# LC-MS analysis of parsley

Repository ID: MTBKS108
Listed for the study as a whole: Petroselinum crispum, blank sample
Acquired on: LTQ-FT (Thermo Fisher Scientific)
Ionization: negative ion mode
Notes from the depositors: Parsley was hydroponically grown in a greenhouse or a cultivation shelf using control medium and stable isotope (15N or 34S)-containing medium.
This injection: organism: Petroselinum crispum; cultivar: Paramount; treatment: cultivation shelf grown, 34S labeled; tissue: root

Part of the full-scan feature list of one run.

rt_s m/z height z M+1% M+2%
2826 647.1828 6.0e4 1 28 15
2826 574.1866 1.3e4 - - -
2828 571.2192 2.4e4 1 27 -
2828 509.0775 1.9e4 - - -
2828 789.2611 1.6e4 1 44 -
2830 459.1509 3.6e4 1 27 -
2830 1065.3115 3.4e4 1 52 -
2830 801.2615 3.3e4 1 46 -
2830 701.2087 2.7e4 1 27 -
2830 413.1452 2.2e4 - - -
2830 759.2507 1.7e4 1 33 -
2832 981.3056 4.5e4 1 45 15
2832 531.1345 2.6e4 - - -
2832 531.0253 2.4e4 - - -
2832 555.2085 1.9e4 - - -
2832 733.2348 1.6e4 - - -
2832 979.3105 1.3e4 - - -
2832 690.9400 1.3e4 - - -
2834 417.1768 4.7e4 1 25 -
2834 505.2292 2.6e4 - - -
2834 181.0713 1.6e4 - - -
2834 499.1819 1.4e4 - - -
2836 415.1610 3.5e4 - - -
2836 371.1710 2.3e4 - - -
2836 889.2408 2.3e4 1 57 -
2836 659.2554 2.2e4 1 36 -
2836 621.0405 1.2e4 - - -
2838 545.1880 3.6e4 1 23 -
2841 873.2989 2.3e4 1 55 -
2841 577.0291 2.0e4 - - -
2841 713.1722 1.8e4 - - -
2841 1143.3959 1.8e4 1 41 -
2843 1119.3369 7.0e4 1 58 24
2843 863.7065 5.7e4 1 32 -
2843 972.2267 4.3e4 2 91 -
2843 795.2146 4.0e4 2 81 -
2843 565.1201 3.0e4 1 33 -
2843 1188.2810 2.1e4 2 110 -
2843 929.2255 1.7e4 2 85 -
2843 491.2135 1.6e4 1 37 -
